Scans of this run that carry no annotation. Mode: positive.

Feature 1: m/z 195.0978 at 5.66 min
strong (>30%): 121.029
medium (5-30%): 95.049 96.055 101.947 108.083 118.928 122.037 149.064 150.958 156.960 170.961 174.976 176.974
weak (<5%): 138.946

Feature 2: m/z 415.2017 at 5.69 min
strong (>30%): 119.086
medium (5-30%): 105.071 107.091 117.039 120.090 121.068 135.117 151.044 191.070 204.005 309.149 324.895 336.863 344.241

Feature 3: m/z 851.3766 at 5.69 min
strong (>30%): 437.193
medium (5-30%): 287.153 406.297 435.220 438.200 439.196 440.216 441.842 509.354 577.071 617.014 652.779 760.888 849.465

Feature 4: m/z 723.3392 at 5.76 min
strong (>30%): 210.081 213.136 219.139 255.117 299.122 323.178 337.231 409.222 437.192 451.981 475.772 549.259 613.838 721.248

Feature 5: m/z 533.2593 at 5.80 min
strong (>30%): 107.965 134.100 137.141 149.132 177.096 276.143 311.083 370.792 372.234 391.196 397.000 398.989 518.250 531.348

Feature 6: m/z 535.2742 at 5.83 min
strong (>30%): 104.108 106.112 132.102 134.994 165.062 179.112 210.925 247.167 286.169 373.868 376.659 385.224 405.223 533.262

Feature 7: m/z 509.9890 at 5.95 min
strong (>30%): 99.044 119.084 121.104 152.041 169.087 207.144 355.940 400.899 403.354 404.217 438.831 444.796 464.223 464.811

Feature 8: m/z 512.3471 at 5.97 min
strong (>30%): 132.104 512.352
medium (5-30%): 207.118 237.068 248.931 265.108 270.132 364.301 372.937 377.227 407.995 411.855 440.784 463.987

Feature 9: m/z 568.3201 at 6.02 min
strong (>30%): 184.072
medium (5-30%): 123.045 185.096 209.088 221.113 363.194 363.254 397.115 399.848 460.500 507.323 507.362 548.243 565.407

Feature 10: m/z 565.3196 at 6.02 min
strong (>30%): 184.072
medium (5-30%): 93.066 121.062 193.086 209.119 324.906 367.358 407.264 409.851 413.242 435.797 451.292 462.830 494.334

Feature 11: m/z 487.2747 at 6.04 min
strong (>30%): 105.106 132.103 140.079 150.123 187.153 254.120 259.164 307.901 340.143 346.082 357.865 380.849 422.795 472.280

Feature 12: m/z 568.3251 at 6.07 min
strong (>30%): 104.107 184.074
medium (5-30%): 91.056 124.999 181.051 185.077 245.935 252.166 258.111 269.223 371.305 385.270 447.010 465.978

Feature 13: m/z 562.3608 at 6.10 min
strong (>30%): 104.107
medium (5-30%): 98.115 105.108 107.967 132.103 201.172 309.208 319.173 346.652 375.227 396.829 461.243 469.477 482.035

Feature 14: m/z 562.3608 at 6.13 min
strong (>30%): 104.107 261.032 267.118 291.163 301.160 317.207 319.230 320.127 347.190 349.151 370.891 442.490 450.827 498.480

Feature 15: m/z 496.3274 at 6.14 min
strong (>30%): 184.074
medium (5-30%): 104.104 125.000 199.117 245.224 249.104 297.136 336.844 340.294 349.173 384.865 402.906 494.310 496.323

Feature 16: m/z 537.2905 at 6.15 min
strong (>30%): 127.076 175.155 237.108 249.110 319.269 339.149 386.392 421.217 459.356 517.299 534.292 534.789 535.232 535.281

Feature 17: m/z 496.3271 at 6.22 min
strong (>30%): 104.106 184.075
medium (5-30%): 124.997 139.075 185.077 231.891 239.243 249.179 313.289 314.297 390.831 431.330 494.380 496.333

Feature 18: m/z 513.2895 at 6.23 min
strong (>30%): 124.087 181.091 188.930 311.136 341.036 353.916 379.213 380.877 380.943 392.811 425.230 440.813 453.275 494.994

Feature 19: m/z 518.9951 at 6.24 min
strong (>30%): 451.496 459.248 498.491
medium (5-30%): 105.112 124.083 283.696 291.149 335.228 344.902 384.931 460.261 463.263 480.467 516.330

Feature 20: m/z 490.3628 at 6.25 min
strong (>30%): 104.108
medium (5-30%): 103.930 121.099 125.018 132.101 165.128 178.110 178.141 252.142 320.156 347.954 393.182 435.315 460.855

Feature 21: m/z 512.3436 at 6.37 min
strong (>30%): 453.280
medium (5-30%): 123.041 135.029 136.936 159.100 181.016 242.960 298.888 314.939 319.266 353.257 405.166 435.273 454.274

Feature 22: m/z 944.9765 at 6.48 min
strong (>30%): 132.989 385.118 486.862 496.243 567.823 584.292 622.378 700.770 739.237 773.001 783.717 797.128 833.656 845.709

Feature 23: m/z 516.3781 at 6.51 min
strong (>30%): 97.066 104.105 125.020 169.126 194.116 335.137 346.908 363.861 447.057 457.234
medium (5-30%): 105.116 107.963 207.213 365.157

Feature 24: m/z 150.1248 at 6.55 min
strong (>30%): 134.097 135.104
medium (5-30%): 94.064 120.081 136.107 150.127
weak (<5%): 91.054 107.072

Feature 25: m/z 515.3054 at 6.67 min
strong (>30%): 107.969 158.964 179.096 279.974 281.144 322.871 353.294 355.145 384.841 392.007 419.993 442.352 468.210 470.742

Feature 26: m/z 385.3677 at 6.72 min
strong (>30%): 324.325
medium (5-30%): 119.086 125.100 160.988 200.152 243.054 252.122 260.923 290.952 294.914 316.215 325.329 326.327 347.246

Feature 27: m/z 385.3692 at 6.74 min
strong (>30%): 324.327 325.328
medium (5-30%): 95.082 101.059 108.058 109.098 113.098 179.067 213.101 214.921 246.035 267.273 277.101 336.866

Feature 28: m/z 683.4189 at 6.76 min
strong (>30%): 179.149 349.255 363.247 377.192 394.837 408.104 411.876 450.256 477.828 515.377 522.276 528.288 556.738 598.175

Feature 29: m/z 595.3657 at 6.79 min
strong (>30%): 123.076 139.115 140.138 169.020 181.083 193.081 255.117 280.097 284.854 328.092 369.815 374.892 578.314 593.377

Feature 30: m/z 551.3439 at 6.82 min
strong (>30%): 145.007 189.094 235.130 277.134 300.711 300.915 316.881 364.921 461.299 480.486 491.309 531.390 534.279 548.355

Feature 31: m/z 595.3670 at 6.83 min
strong (>30%): 143.046 149.023 179.107 220.940 227.163 251.131 267.128 321.899 324.160 362.852 460.154 492.844 495.379 517.357

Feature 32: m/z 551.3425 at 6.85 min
strong (>30%): 107.088 117.962 150.015 210.942 223.096 262.923 303.877 307.182 337.224 339.168 399.180 449.248 461.277 477.364

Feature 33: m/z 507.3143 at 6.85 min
strong (>30%): 131.160 155.074 170.111 200.093 216.915 227.100 236.156 266.900 273.890 292.891 300.822 352.868 371.225 419.182

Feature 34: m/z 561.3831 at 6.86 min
strong (>30%): 195.005 202.969 237.102 288.926 295.153 302.889 351.210 369.238 381.161 389.195 401.234 429.105 429.814 471.839

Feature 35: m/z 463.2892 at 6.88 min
strong (>30%): 135.126 143.101 162.091 165.066 195.060 199.103 211.040 215.087 243.119 246.879 337.166 399.199 401.173 405.307

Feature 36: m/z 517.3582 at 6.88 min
strong (>30%): 109.099 177.086 197.075 203.020 223.090 233.120 268.095 349.184 381.056 384.841 398.838 447.006 474.788 515.350

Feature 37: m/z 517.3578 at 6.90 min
strong (>30%): 104.107 104.129 132.110 156.015 158.962 205.112 296.204 319.198 331.326 341.311 392.863 414.854 452.226 500.210

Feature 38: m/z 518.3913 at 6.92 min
strong (>30%): 104.107 132.104
medium (5-30%): 124.109 163.111 312.218 319.184 334.773 350.893 406.224 451.858 459.311 481.223 498.489 501.315

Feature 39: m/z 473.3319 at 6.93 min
strong (>30%): 473.338
medium (5-30%): 147.119 200.972 202.056 202.989 235.090 240.914 314.886 349.247 360.143 361.269 387.336 390.846 413.137

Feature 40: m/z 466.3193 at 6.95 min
strong (>30%): 294.314 328.381
medium (5-30%): 112.111 137.057 175.126 197.911 263.191 307.224 312.349 324.899 357.151 393.305 410.189 464.297

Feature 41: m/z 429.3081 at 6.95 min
strong (>30%): 129.053 183.106 186.058 205.075 212.155 241.007 276.893 278.900 292.915 311.287 315.197 333.202 370.880 389.199

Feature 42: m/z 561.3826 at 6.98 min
strong (>30%): 175.949 209.085 240.924 274.910 283.261 319.231 365.142 394.119 418.824 476.816 484.859 501.298 518.337 529.818

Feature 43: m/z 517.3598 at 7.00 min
strong (>30%): 133.109 218.145 241.041 274.105 308.093 313.151 316.910 332.948 380.889 416.201 425.292 439.879 457.324 515.391

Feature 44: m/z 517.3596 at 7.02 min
strong (>30%): 104.113 135.003 220.110 267.086 282.006 291.153 326.875 333.907 347.966 403.849 409.887 458.307 461.278 461.325

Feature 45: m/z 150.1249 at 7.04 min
strong (>30%): 134.097 135.104
medium (5-30%): 120.080 136.109 150.128
weak (<5%): 121.086

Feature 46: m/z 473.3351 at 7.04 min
strong (>30%): 123.116 149.054 159.034 160.983 197.100 207.098 263.303 295.119 338.907 340.371 371.255 417.265 471.306 471.385

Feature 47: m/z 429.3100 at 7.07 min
strong (>30%): 137.132 158.969 173.138 193.130 226.949 233.068 235.136 261.073 297.208 311.295 316.162 318.882 341.230 427.264

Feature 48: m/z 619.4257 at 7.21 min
strong (>30%): 619.434
medium (5-30%): 191.059 221.115 225.152 319.238 325.150 341.201 481.843 484.289 488.942 507.259 527.342 563.209 617.270

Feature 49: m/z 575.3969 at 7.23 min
strong (>30%): 132.987 158.962 279.124 286.876 304.915 347.257 349.292 395.221 404.233 419.296 458.845 516.322 573.309 573.443

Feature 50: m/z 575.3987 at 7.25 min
strong (>30%): 181.087 191.186 265.089 271.137 275.104 287.095 294.135 311.962 323.175 350.942 380.275 401.226 513.765 570.211

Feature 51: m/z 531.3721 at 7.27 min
strong (>30%): 233.075 235.139 256.901 262.920 265.196 363.854 382.253 391.243 431.272 465.017 471.390 487.280 492.831 529.332

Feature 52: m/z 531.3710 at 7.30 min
strong (>30%): 125.089 140.143 155.072 181.081 207.133 212.167 255.165 264.953 322.897 330.892 404.290 421.292 476.273 529.374

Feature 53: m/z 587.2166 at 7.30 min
strong (>30%): 192.934 214.099 265.106 350.897 399.176 436.816 455.224 483.220 496.789 501.226 509.795 543.362 555.345 583.505

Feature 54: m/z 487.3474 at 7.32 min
strong (>30%): 158.962 195.094 209.042 209.125 255.114 262.152 287.126 288.892 299.121 310.901 313.993 367.195 403.262 485.384

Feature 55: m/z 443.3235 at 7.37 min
strong (>30%): 107.967 142.070 155.114 204.150 208.935 279.126 287.035 299.201 303.190 308.880 318.907 358.314 387.144 434.854

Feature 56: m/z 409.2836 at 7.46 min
strong (>30%): 119.091 123.041 139.038 214.895 243.122 251.128 282.180 297.160 308.149 321.165 347.250 350.886 383.239 407.180

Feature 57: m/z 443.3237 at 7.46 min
strong (>30%): 97.062 149.023 249.145 269.907 318.861 339.322 359.139 363.133 365.211 373.237 383.242 401.306 419.178 427.318

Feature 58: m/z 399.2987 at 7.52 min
strong (>30%): 129.053 143.108 171.008 175.013 183.065 255.101 287.085 287.122 306.941 311.189 336.884 341.182 365.218 397.436

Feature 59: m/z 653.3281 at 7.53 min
strong (>30%): 183.035 261.131 348.203 384.857 501.273 510.846 558.293 575.311 591.354 593.321 594.327 597.762 635.332 636.330

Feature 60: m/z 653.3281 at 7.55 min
strong (>30%): 161.132 188.154 226.954 227.142 296.937 310.932 311.912 413.214 491.348 553.334 565.284 575.312 635.324 650.406

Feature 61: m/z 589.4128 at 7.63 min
strong (>30%): 183.178 225.944 226.948 243.945 279.156 291.166 363.220 377.270 378.329 443.266 511.207 518.219 543.371 587.265

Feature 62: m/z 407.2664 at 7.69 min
strong (>30%): 125.022 186.906 216.912 242.914 243.116 281.181 286.977 293.098 295.153 333.242 341.234 349.277 352.868 405.182

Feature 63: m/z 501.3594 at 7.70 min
strong (>30%): 221.041 226.947 237.112 243.948 279.192 300.894 305.868 333.282 350.912 360.903 368.855 373.260 402.163 445.334

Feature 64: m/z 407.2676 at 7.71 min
strong (>30%): 109.100 281.172 295.153
medium (5-30%): 149.025 149.094 224.931 234.938 242.923 263.239 295.861 298.149 348.222 350.260 405.236

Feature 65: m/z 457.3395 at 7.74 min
strong (>30%): 457.346
medium (5-30%): 109.102 135.049 232.932 240.924 295.199 313.203 324.913 331.237 332.211 374.226 415.134 429.319 441.211

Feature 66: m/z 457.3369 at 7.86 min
strong (>30%): 197.120 240.914 267.118 288.875 294.938 300.911 307.852 322.843 333.321 356.214 373.225 395.827 455.190 455.328

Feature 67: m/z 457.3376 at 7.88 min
strong (>30%): 153.048 179.070 196.096 221.121 224.045 249.157 251.118 255.139 259.138 329.163 395.158 399.311 403.326 455.185

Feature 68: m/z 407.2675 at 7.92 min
strong (>30%): 281.175
medium (5-30%): 127.115 135.001 149.018 169.041 224.910 234.051 265.135 282.172 295.149 306.168 319.181 391.353 405.257

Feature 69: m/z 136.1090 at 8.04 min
strong (>30%): 106.065 120.082 121.087 136.110
medium (5-30%): 94.066 107.074 108.083 118.063 120.000 121.962 122.091 132.078 134.097

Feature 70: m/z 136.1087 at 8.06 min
strong (>30%): 120.081 121.088
medium (5-30%): 101.949 106.066 107.070 117.056 118.061 119.069 121.935 122.088 123.034 134.097 136.113

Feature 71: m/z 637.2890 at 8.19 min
strong (>30%): 226.949 525.170 581.241 582.242
medium (5-30%): 158.967 209.073 227.043 295.112 295.940 393.082 394.093 501.122 508.352 583.243

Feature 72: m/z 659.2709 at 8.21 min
strong (>30%): 135.005 207.149 262.916 388.880 398.905 403.161 417.891 485.208 491.802 584.254 634.737 637.804 644.335 656.455

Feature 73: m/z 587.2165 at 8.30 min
strong (>30%): 244.975 263.133 295.167 458.065 483.220 484.223 511.207 512.213 527.204 528.275 528.330 543.236 544.429 571.234

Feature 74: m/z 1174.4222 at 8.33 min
strong (>30%): 587.230 588.233
medium (5-30%): 134.996 301.219 363.307 587.034 587.317 589.196 589.240 590.220 592.514 808.514 1107.495 1118.444

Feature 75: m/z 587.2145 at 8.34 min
strong (>30%): 106.952 183.068 196.921 226.951 304.085 375.250 385.150 401.190 444.867 511.216 527.211 528.213 543.233 544.238

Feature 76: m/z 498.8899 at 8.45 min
strong (>30%): 226.950 313.146 341.185
medium (5-30%): 97.030 137.032 228.058 279.043 331.158 341.242 342.184 360.264 361.671 362.841 462.278

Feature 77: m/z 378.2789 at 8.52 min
strong (>30%): 95.090 158.960 215.043 223.046 224.910 226.950 242.927 245.156 265.174 295.191 310.116 313.204 360.245 376.324

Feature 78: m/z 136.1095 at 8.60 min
strong (>30%): 120.082 121.089 122.092 136.112
medium (5-30%): 91.056 92.054 93.070 105.069 106.070 108.081 119.072 123.098 124.078 134.095

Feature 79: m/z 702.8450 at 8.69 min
strong (>30%): 158.963 226.952
medium (5-30%): 184.071 307.224 346.904 362.930 388.845 430.924 499.850 505.226 550.804 606.778 635.364 699.428

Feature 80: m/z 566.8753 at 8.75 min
strong (>30%): 158.965 226.951
medium (5-30%): 281.859 291.221 294.934 300.894 322.192 349.850 362.865 374.168 435.195 445.254 524.170 532.367

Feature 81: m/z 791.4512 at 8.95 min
strong (>30%): 153.978 204.056 226.963 338.985 351.177 382.919 397.226 410.262 447.921 453.854 515.255 517.280 729.682 788.573

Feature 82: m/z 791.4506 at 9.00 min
strong (>30%): 136.085 164.081 185.080 187.094 256.961 270.971 294.938 329.250 379.915 515.251 528.943 582.885 606.549 667.393

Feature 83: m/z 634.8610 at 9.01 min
strong (>30%): 158.964 226.951 329.239
medium (5-30%): 224.099 224.949 227.961 276.125 283.211 318.176 330.246 362.857 378.915 592.491 633.154

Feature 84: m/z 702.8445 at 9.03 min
strong (>30%): 158.964 226.952 294.940 362.930
medium (5-30%): 221.171 227.954 296.214 299.918 327.069 398.226 404.197 417.228 423.283 502.902

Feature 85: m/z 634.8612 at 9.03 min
strong (>30%): 226.951 633.152
medium (5-30%): 278.169 294.935 323.147 422.350 430.912 442.897 468.370 522.258 565.350 573.447 631.567 633.235

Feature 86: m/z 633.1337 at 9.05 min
strong (>30%): 226.950
medium (5-30%): 158.968 170.093 226.995 233.172 294.938 306.899 307.161 310.925 322.878 335.246 359.177 424.906 497.849

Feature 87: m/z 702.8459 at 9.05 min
strong (>30%): 226.951
medium (5-30%): 175.134 184.072 227.950 294.946 311.290 336.939 362.930 442.294 462.308 518.232 518.867 557.297 603.454

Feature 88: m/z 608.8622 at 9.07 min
strong (>30%): 200.953
medium (5-30%): 132.987 158.965 226.950 265.969 270.987 283.080 336.940 337.850 347.186 366.912 400.214 565.422 606.367

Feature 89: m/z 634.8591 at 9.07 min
strong (>30%): 226.953
medium (5-30%): 90.985 158.963 277.207 280.124 294.869 352.921 423.865 439.277 491.335 493.189 523.296 565.289 633.136

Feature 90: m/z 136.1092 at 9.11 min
strong (>30%): 106.065 120.081 121.088 134.097
medium (5-30%): 91.054 92.035 93.070 94.061 95.093 107.070 118.063 119.071 122.090 133.084

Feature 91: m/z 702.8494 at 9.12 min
strong (>30%): 226.952 362.925
medium (5-30%): 105.069 123.085 129.991 158.966 176.974 209.079 227.953 294.862 294.943 447.301 525.388 674.765

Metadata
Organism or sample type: Acropora yongei
Acquired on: maXis
Method: C18 UPLC, positive ESI, maXis Q-TOF
Extract: 70% methanol
Material: coral tissue extract
Data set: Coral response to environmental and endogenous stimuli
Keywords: coral, bleaching, growth, ontogeny
